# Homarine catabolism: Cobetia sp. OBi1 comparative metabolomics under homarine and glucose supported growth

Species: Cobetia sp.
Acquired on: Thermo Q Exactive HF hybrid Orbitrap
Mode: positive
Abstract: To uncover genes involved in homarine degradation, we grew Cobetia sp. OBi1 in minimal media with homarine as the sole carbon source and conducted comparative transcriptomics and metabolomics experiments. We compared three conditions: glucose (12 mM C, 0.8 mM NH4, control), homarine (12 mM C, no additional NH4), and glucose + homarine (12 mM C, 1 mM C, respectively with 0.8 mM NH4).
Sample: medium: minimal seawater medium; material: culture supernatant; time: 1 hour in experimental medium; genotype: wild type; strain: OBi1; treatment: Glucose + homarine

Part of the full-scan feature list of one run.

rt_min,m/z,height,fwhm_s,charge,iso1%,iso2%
6.50,344.229,1.7e4,7,-,-,-
6.50,168.114,1.6e4,16,-,-,-
6.51,184.181,5.3e4,55,-,-,-
6.51,142.087,4.2e4,66,-,-,-
6.51,257.153,3.3e4,26,-,-,-
6.51,204.124,2.9e4,43,-,-,-
6.51,165.991,1.8e4,6,-,-,-
6.51,115.051,1.8e4,8,-,-,-
6.53,75.056,1.3e5,42,-,-,-
6.53,105.045,7.7e4,8,-,-,-
6.53,407.051,2.2e4,47,-,-,-
6.53,273.127,2.2e4,35,-,-,-
6.53,191.054,2.0e4,9,-,-,-
6.53,111.081,2.0e4,10,-,-,-
6.53,160.097,1.8e4,7,-,-,-
6.54,133.064,4.1e4,18,-,-,-
6.54,170.118,3.5e4,71,-,-,-
6.54,140.061,2.6e4,11,-,-,-
6.54,210.124,2.4e4,10,-,-,-
6.54,240.233,2.1e4,25,-,-,-
6.54,489.087,1.8e4,16,-,-,-
6.54,174.186,1.7e4,12,-,-,-
6.56,273.254,3.5e4,76,-,-,-
6.56,230.093,2.8e4,67,-,-,-
6.56,371.093,2.3e4,29,-,-,-
6.56,217.089,1.9e4,32,-,-,-
6.56,262.144,1.9e4,36,-,-,-
6.57,313.144,1.0e5,310,-,-,-
6.57,126.078,3.8e4,4,-,-,-
6.57,144.066,2.9e4,30,-,-,-
6.57,90.056,2.6e4,29,-,-,-
6.57,361.184,2.4e4,25,-,-,-
6.57,157.098,2.2e4,16,-,-,-
6.57,153.103,1.9e4,25,-,-,-
6.57,120.056,1.8e4,6,-,-,-
6.59,141.139,3.8e4,94,-,-,-
6.59,151.098,3.5e4,68,-,-,-
6.59,211.108,3.2e4,69,-,-,-
6.59,431.385,2.2e4,6,-,-,-
6.61,116.127,1.7e4,7,-,-,-
6.61,306.181,1.7e4,4,-,-,-
6.62,226.211,1.7e4,16,-,-,-
6.64,68.050,2.2e4,8,-,-,-
6.64,217.119,2.1e4,23,-,-,-
6.64,213.065,1.8e4,8,-,-,-
6.64,209.154,1.6e4,7,-,-,-
6.65,152.071,2.9e4,54,-,-,-
6.65,140.107,2.8e4,22,-,-,-
6.65,231.252,2.3e4,43,-,-,-
6.65,403.083,1.9e4,8,-,-,-
6.65,211.170,1.7e4,10,-,-,-
6.67,277.200,1.5e5,323,1,11,-
6.67,197.112,9.8e4,7,-,-,-
6.67,60.058,7.7e4,14,-,-,-
6.67,145.986,3.0e4,67,-,-,-
6.67,210.124,2.9e4,8,-,-,-
6.67,207.124,2.7e4,58,-,-,-
6.67,288.254,2.4e4,10,-,-,-
6.67,156.139,2.2e4,24,-,-,-
6.67,103.956,1.8e4,7,-,-,-
6.67,102.034,1.8e4,6,-,-,-
6.67,157.170,1.7e4,19,-,-,-
6.69,105.045,6.3e4,5,-,-,-
6.69,163.098,4.4e4,57,-,-,-
6.69,168.066,3.8e4,25,-,-,-
6.69,150.103,3.5e4,62,-,-,-
6.69,158.097,2.6e4,18,-,-,-
6.69,391.961,2.1e4,6,-,-,-
6.69,67.030,1.7e4,5,-,-,-
6.70,144.102,9.0e4,28,-,-,-
6.70,173.129,2.3e4,14,-,-,-
6.70,129.103,2.0e4,8,-,-,-
6.72,286.118,2.4e4,4,-,-,-
6.72,286.213,2.2e4,10,-,-,-
6.72,166.059,2.1e4,11,-,-,-
6.72,174.113,1.7e4,8,-,-,-
6.72,272.259,1.7e4,8,-,-,-
6.75,191.139,8.5e4,18,-,-,-
6.75,178.058,5.0e4,78,-,-,-
6.75,127.062,3.1e4,20,-,-,-
6.75,153.066,2.0e4,18,-,-,-
6.75,355.369,1.9e4,10,-,-,-
6.76,225.208,1.3e5,122,-,-,-
6.76,74.061,8.8e4,73,-,-,-
6.76,315.301,6.4e4,65,-,-,-
6.76,212.075,5.8e4,60,-,-,-
6.76,113.046,3.2e4,12,-,-,-
6.76,270.148,2.4e4,12,-,-,-
6.76,126.092,2.3e4,13,-,-,-
6.76,120.081,2.3e4,8,-,-,-
6.76,135.067,2.1e4,8,-,-,-
6.78,111.045,1.2e5,16,-,-,-
6.78,126.078,3.8e4,16,-,-,-
6.78,97.065,3.0e4,30,-,-,-
6.78,210.197,2.9e4,47,-,-,-
6.78,136.076,2.5e4,21,-,-,-
6.78,359.206,2.0e4,8,-,-,-
6.78,93.058,2.0e4,6,-,-,-
6.78,164.107,1.9e4,18,-,-,-
6.78,209.154,1.7e4,9,-,-,-
6.80,129.066,5.3e4,68,-,-,-
6.80,70.041,2.9e4,9,-,-,-
6.80,227.863,2.5e4,10,-,-,-
6.80,79.042,2.3e4,30,-,-,-
6.80,273.127,2.2e4,16,-,-,-
6.80,97.052,2.1e4,8,-,-,-
6.81,224.111,2.5e4,16,-,-,-
6.81,220.170,2.5e4,15,-,-,-
6.83,140.034,1.3e5,17,-,-,-
6.83,231.077,3.3e4,61,-,-,-
6.83,121.029,3.3e4,62,-,-,-
6.84,135.056,3.7e4,19,-,-,-
6.84,112.040,3.4e4,15,-,-,-
6.84,99.092,3.0e4,69,-,-,-
6.84,95.019,2.9e4,59,-,-,-
6.84,397.974,2.3e4,18,-,-,-
6.84,214.984,2.0e4,27,-,-,-
6.84,72.045,1.8e4,35,-,-,-
6.86,112.051,6.9e4,31,-,-,-
6.86,104.037,4.3e4,133,-,-,-
6.86,213.124,3.4e4,30,-,-,-
6.86,391.961,2.3e4,9,-,-,-
6.86,121.040,2.1e4,9,-,-,-
6.86,131.082,2.0e4,20,-,-,-
6.87,109.040,3.4e4,15,-,-,-
6.87,133.063,3.2e4,11,-,-,-
6.87,147.081,3.1e4,70,-,-,-
6.87,188.129,2.6e4,52,-,-,-
6.87,114.055,2.2e4,29,-,-,-
6.89,136.022,4.0e4,29,-,-,-
6.89,229.200,3.4e4,59,-,-,-
6.89,382.176,2.9e4,45,-,-,-
6.89,737.286,2.9e4,29,-,-,-
6.89,226.211,2.5e4,23,-,-,-
6.89,263.092,1.8e4,8,-,-,-
6.89,294.953,1.7e4,5,-,-,-
6.90,125.108,6.4e4,218,-,-,-
6.90,133.064,4.1e4,12,-,-,-
6.90,141.066,3.6e4,35,-,-,-
6.90,76.076,3.4e4,23,-,-,-
6.90,212.212,2.3e4,56,-,-,-
6.90,144.081,2.0e4,12,-,-,-
6.90,329.149,1.9e4,9,-,-,-
6.92,126.067,8.2e4,65,-,-,-
6.92,120.056,3.7e4,27,-,-,-
6.92,210.124,2.7e4,14,-,-,-
6.92,217.089,2.7e4,18,-,-,-
6.92,84.082,2.2e4,27,-,-,-
6.92,63.064,1.7e4,8,-,-,-
6.94,60.058,8.8e4,9,-,-,-
6.94,155.118,2.8e4,22,-,-,-
6.94,100.040,2.7e4,73,-,-,-
6.94,367.029,2.3e4,10,-,-,-
6.95,118.052,1.4e5,18,-,-,-
6.95,117.066,2.8e4,58,-,-,-
6.95,235.081,2.3e4,21,-,-,-
6.95,158.097,2.2e4,11,-,-,-
6.95,218.154,1.9e4,8,-,-,-
6.95,208.181,1.9e4,10,-,-,-
6.95,153.102,1.8e4,8,-,-,-
6.97,82.066,2.7e4,6,-,-,-
6.97,169.002,2.0e4,8,-,-,-
6.98,170.027,2.2e4,9,-,-,-
7.00,119.053,1.1e5,20,-,-,-
7.00,106.053,6.9e4,61,-,-,-
7.00,226.180,6.0e4,19,-,-,-
7.00,176.092,3.0e4,34,-,-,-
7.00,99.038,2.8e4,11,-,-,-
7.00,157.170,1.9e4,5,-,-,-
7.01,168.066,7.4e4,23,-,-,-
7.01,232.120,6.8e4,38,-,-,-
7.01,240.143,5.8e4,116,-,-,-
7.01,175.102,3.9e4,20,-,-,-
7.01,97.992,3.6e4,33,-,-,-
7.01,324.218,2.0e4,5,-,-,-
7.01,132.056,2.0e4,7,-,-,-
7.03,116.052,1.4e5,20,-,-,-
7.03,99.056,1.0e5,260,-,-,-
7.03,119.992,6.5e4,6,-,-,-
7.03,115.051,4.4e4,18,-,-,-
7.03,107.071,3.9e4,75,-,-,-
7.03,95.050,2.7e4,51,-,-,-
7.03,189.066,2.5e4,16,-,-,-
7.03,188.128,2.4e4,5,-,-,-
7.04,142.123,4.7e4,91,-,-,-
7.04,139.031,4.5e4,18,-,-,-
7.04,174.113,3.6e4,15,-,-,-
7.04,85.040,3.0e4,19,-,-,-
7.04,100.087,2.8e4,18,-,-,-
7.04,154.087,2.8e4,9,-,-,-
7.04,520.355,2.7e4,13,-,-,-
7.04,330.264,2.7e4,64,-,-,-
7.04,144.066,2.6e4,14,-,-,-
7.04,89.035,2.6e4,13,-,-,-
7.04,166.087,2.4e4,8,-,-,-
7.04,256.166,2.2e4,7,-,-,-
7.04,721.507,2.0e4,33,-,-,-
7.04,371.093,2.0e4,12,-,-,-
7.06,310.045,3.6e4,32,-,-,-
7.06,428.207,3.5e4,32,-,-,-
7.06,244.191,3.1e4,68,-,-,-
7.06,126.896,2.3e4,7,-,-,-
7.06,172.153,2.3e4,15,-,-,-
7.07,154.050,1.1e5,30,-,-,-
7.07,214.984,3.6e4,6,-,-,-
7.07,180.102,2.9e4,8,-,-,-
7.07,377.129,2.8e4,8,-,-,-
7.07,349.166,2.6e4,16,-,-,-
7.07,217.089,2.2e4,5,-,-,-
7.07,342.203,2.1e4,5,-,-,-
7.09,158.165,4.0e4,14,-,-,-
7.09,136.062,3.6e4,16,-,-,-
7.09,197.040,3.1e4,15,-,-,-
7.09,398.995,2.7e4,6,-,-,-
7.09,176.129,2.7e4,11,-,-,-
7.11,91.055,6.3e4,272,-,-,-
7.11,312.196,6.3e4,112,-,-,-
7.11,398.041,4.1e4,18,-,-,-
7.11,327.206,3.9e4,39,-,-,-
7.11,137.108,3.4e4,73,-,-,-
7.11,244.118,3.1e4,18,-,-,-
7.11,252.145,3.0e4,26,-,-,-
7.11,124.076,3.0e4,71,-,-,-
7.11,148.040,2.7e4,56,-,-,-
7.11,103.956,2.6e4,14,-,-,-
7.12,185.067,7.1e4,13,-,-,-
7.12,86.097,5.5e4,27,-,-,-
7.12,371.327,3.7e4,75,-,-,-
7.12,279.160,3.3e4,16,-,-,-
7.12,282.031,2.9e4,46,-,-,-
7.12,238.154,2.1e4,5,-,-,-
7.14,361.184,3.2e4,10,-,-,-
7.14,124.898,2.3e4,15,-,-,-
7.15,473.265,5.3e4,29,-,-,-
7.15,511.069,4.2e4,37,-,-,-
7.15,199.181,4.2e4,45,-,-,-
7.15,437.044,3.6e4,58,-,-,-
7.15,228.233,3.4e4,20,-,-,-
7.15,68.050,2.8e4,16,-,-,-
7.15,251.985,2.5e4,29,-,-,-
7.15,216.124,2.4e4,8,-,-,-
7.17,105.045,8.3e4,10,-,-,-
7.17,371.198,6.9e4,16,-,-,-
7.17,122.097,6.7e4,125,-,-,-
7.17,317.084,2.3e4,5,-,-,-
7.18,399.109,7.5e4,24,-,-,-
7.18,326.175,7.1e4,61,-,-,-
7.18,107.061,4.9e4,30,-,-,-
7.18,409.212,4.5e4,13,-,-,-
7.18,226.054,3.1e4,72,-,-,-
7.18,314.147,2.9e4,15,-,-,-
7.20,288.290,5.0e4,80,-,-,-
7.20,162.009,4.3e4,18,-,-,-
7.20,181.192,3.4e4,5,-,-,-
7.20,215.088,3.2e4,12,-,-,-
7.21,60.058,1.0e5,10,-,-,-
7.21,150.965,6.3e4,17,-,-,-
7.21,156.077,3.7e4,39,-,-,-
7.23,115.948,7.6e4,15,-,-,-
7.23,227.863,4.9e4,30,-,-,-
7.23,172.097,3.7e4,13,-,-,-
7.23,158.081,2.9e4,82,-,-,-
7.23,90.917,2.5e4,4,-,-,-
7.23,79.042,2.4e4,28,-,-,-
7.24,100.937,8.1e4,17,-,-,-
7.24,104.969,5.5e4,16,-,-,-
7.24,189.114,3.9e4,9,-,-,-
7.26,89.108,1.2e5,146,-,-,-
7.26,147.056,4.1e4,54,-,-,-
7.26,164.137,3.2e4,11,-,-,-
7.26,140.107,2.5e4,8,-,-,-
7.27,95.050,3.5e4,10,-,-,-
7.29,251.992,7.1e4,125,-,-,-
7.29,163.001,5.7e4,14,-,-,-
7.29,432.239,5.3e4,23,-,-,-
7.29,212.074,5.1e4,6,-,-,-
7.29,166.050,4.6e4,29,-,-,-
7.29,141.114,4.6e4,66,-,-,-
7.30,136.994,5.4e4,14,-,-,-
7.30,708.512,4.6e4,19,-,-,-
7.30,392.288,4.4e4,18,-,-,-
7.30,135.011,3.7e4,16,-,-,-
7.30,228.233,3.2e4,127,-,-,-
7.30,127.123,3.0e4,7,-,-,-
7.30,84.058,2.8e4,36,-,-,-
7.32,162.076,4.8e4,22,-,-,-
7.32,489.046,4.0e4,12,-,-,-
7.32,215.088,3.7e4,19,-,-,-
7.32,106.948,3.7e4,13,-,-,-
7.32,244.118,3.4e4,6,-,-,-
7.32,211.108,3.2e4,31,-,-,-
7.32,111.081,3.0e4,7,-,-,-
7.32,263.092,2.7e4,14,-,-,-
7.32,138.103,2.6e4,63,-,-,-
7.33,180.384,9.3e4,14,-,-,-
7.33,182.166,7.6e4,197,-,-,-
7.33,181.643,7.1e4,14,-,-,-
7.33,140.059,6.6e4,9,-,-,-
7.33,126.055,5.3e4,14,-,-,-
7.33,139.087,4.8e4,21,-,-,-
7.33,65.027,3.3e4,14,-,-,-
7.33,244.264,3.1e4,15,-,-,-
7.33,124.076,2.8e4,9,-,-,-
7.35,96.081,1.5e5,116,-,-,-
7.35,197.112,1.2e5,6,-,-,-
7.35,472.177,1.1e5,83,-,-,-
7.35,112.096,3.6e4,13,-,-,-
7.35,115.047,2.7e4,16,-,-,-
7.36,468.148,4.4e4,14,-,-,-
7.36,128.082,3.8e4,115,-,-,-
7.36,133.064,3.8e4,17,-,-,-
7.36,273.254,3.3e4,120,-,-,-
7.36,162.009,3.0e4,4,-,-,-
7.36,108.056,2.0e4,9,-,-,-
7.38,162.111,3.4e4,13,-,-,-
7.39,190.050,1.3e5,233,1,18,-
7.39,144.066,4.5e4,15,-,-,-
7.39,680.480,3.4e4,5,-,-,-
7.39,246.243,2.7e4,16,-,-,-
7.41,152.082,3.8e4,22,-,-,-
7.41,231.052,3.3e4,15,-,-,-
7.41,227.212,3.1e4,5,-,-,-
7.41,159.149,3.0e4,92,-,-,-
7.41,128.954,3.0e4,26,-,-,-
7.41,235.081,2.7e4,12,-,-,-
7.41,199.049,2.7e4,10,-,-,-
7.41,475.298,2.6e4,50,-,-,-
7.41,145.080,2.4e4,24,-,-,-
7.41,188.128,2.3e4,6,-,-,-
7.41,173.129,2.2e4,11,-,-,-
7.42,123.103,1.3e5,17,-,-,-
7.42,172.116,1.0e5,194,-,-,-
7.42,136.022,4.3e4,242,-,-,-
7.42,164.092,3.5e4,10,-,-,-
7.42,131.082,2.6e4,26,-,-,-
7.42,294.952,1.8e4,8,-,-,-
7.44,446.215,7.7e4,16,-,-,-
7.44,126.105,6.4e4,18,-,-,-
7.44,114.055,5.7e4,17,-,-,-
7.44,428.207,3.9e4,52,-,-,-
7.44,82.053,3.5e4,13,-,-,-
7.44,220.170,2.4e4,22,-,-,-
7.44,285.201,2.4e4,67,-,-,-
7.44,186.186,2.0e4,9,-,-,-
7.45,153.077,3.0e4,6,-,-,-
7.45,147.067,2.6e4,9,-,-,-
7.45,172.153,2.4e4,13,-,-,-
7.45,258.280,2.0e4,8,-,-,-
7.45,216.095,2.0e4,6,-,-,-
7.45,536.166,2.0e4,7,-,-,-
7.45,202.217,1.8e4,12,-,-,-
7.45,154.098,1.7e4,8,-,-,-
7.47,119.090,6.7e4,24,-,-,-
7.47,98.061,3.5e4,21,-,-,-
7.47,227.860,3.2e4,72,-,-,-
7.47,384.359,3.1e4,22,-,-,-
7.47,162.009,3.0e4,28,-,-,-
7.47,349.166,3.0e4,46,-,-,-
7.47,231.077,2.7e4,105,-,-,-
7.47,273.127,2.7e4,5,-,-,-
7.47,494.159,2.6e4,51,-,-,-
7.47,208.181,2.3e4,6,-,-,-
7.47,67.030,2.1e4,18,-,-,-
7.48,191.111,7.5e4,111,-,-,-
7.48,186.113,4.2e4,20,-,-,-
7.48,140.144,2.9e4,43,-,-,-
7.48,383.115,2.7e4,27,-,-,-
7.48,60.067,2.4e4,7,-,-,-
7.50,515.161,7.8e4,56,-,-,-
7.50,141.034,6.9e4,14,-,-,-
7.50,132.066,4.2e4,17,-,-,-
7.50,286.160,4.1e4,47,-,-,-
7.50,170.118,3.8e4,26,-,-,-
7.50,407.050,3.0e4,25,-,-,-
7.50,153.077,2.9e4,64,-,-,-
7.50,137.071,2.9e4,114,-,-,-
7.50,447.219,2.8e4,6,-,-,-
7.50,209.123,2.0e4,6,-,-,-
7.50,217.089,2.0e4,11,-,-,-
7.50,318.301,1.9e4,12,-,-,-
7.52,710.275,3.5e4,19,-,-,-
7.52,133.064,3.1e4,13,-,-,-
7.52,398.995,2.3e4,8,-,-,-
7.52,273.077,1.9e4,13,-,-,-
7.53,236.074,2.7e4,25,-,-,-
7.53,167.093,2.6e4,9,-,-,-
7.53,185.165,2.3e4,10,-,-,-
7.53,384.403,2.2e4,16,-,-,-
7.53,226.211,1.8e4,7,-,-,-
7.53,115.095,1.7e4,5,-,-,-
7.55,105.045,6.7e4,7,-,-,-
7.55,279.160,3.2e4,215,-,-,-
7.55,147.081,2.8e4,36,-,-,-
7.55,124.076,2.7e4,28,-,-,-
7.55,493.328,2.5e4,5,-,-,-
7.55,330.264,2.4e4,9,-,-,-
7.55,186.953,1.9e4,6,-,-,-
7.56,340.349,3.4e4,64,-,-,-
7.58,106.053,5.9e4,23,-,-,-
7.58,166.108,4.3e4,20,-,-,-
